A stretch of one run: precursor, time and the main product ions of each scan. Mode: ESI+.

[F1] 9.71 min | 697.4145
strong (over 50%): 697.4144
weak (up to 10%): 87.0456, 133.0897, 140.0869, 170.0533, 183.0620, 195.8106, 200.0358, 274.0838, 319.1549, 351.2233, 375.1698, 395.2026, 585.2916

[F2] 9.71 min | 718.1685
strong (over 50%): 117.0900, 175.1351, 273.1912, 389.2545, 409.2687, 447.2946, 496.3286, 525.3531
medium (10 to 50%): 186.1241, 233.1803, 380.2574, 438.2936, 621.4230, 679.4759

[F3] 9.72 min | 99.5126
strong (over 50%): 88.0044, 97.0106
medium (10 to 50%): 97.9522, 98.0062
weak (up to 10%): 78.9986, 86.9393, 87.0030, 89.0063, 97.0803

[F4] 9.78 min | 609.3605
strong (over 50%): 609.3624
weak (up to 10%): 108.0836, 109.0640, 131.0682, 161.0135, 190.9771, 199.0610, 227.1259, 232.1630, 267.9883, 310.3150, 367.2179, 473.3121, 475.2411

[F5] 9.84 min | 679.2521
strong (over 50%): 337.1063, 365.1403
medium (10 to 50%): 366.1423, 367.1692
weak (up to 10%): 120.8691, 167.0591, 299.0678, 335.2227, 338.1111, 357.2028, 387.2044, 423.1897, 464.7921, 676.6404

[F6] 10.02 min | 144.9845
strong (over 50%): 121.9682
medium (10 to 50%): 123.9662, 131.9640, 144.9847
weak (up to 10%): 103.9569, 122.9707

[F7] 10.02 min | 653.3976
strong (over 50%): 653.3962
medium (10 to 50%): 81.0309, 87.0458, 337.1115, 651.4570, 651.7075
weak (up to 10%): 117.0935, 137.1102, 155.0323, 334.2177, 338.1100, 389.2508, 561.3600, 563.3710

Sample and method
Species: Homo sapiens
Instrument: maXis
Sample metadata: recent antibiotic use: <1 week; material: stool; extract: ethanol extraction
Title: CMI - UVA Fecal Metabolomics 10.11.2018
Accession: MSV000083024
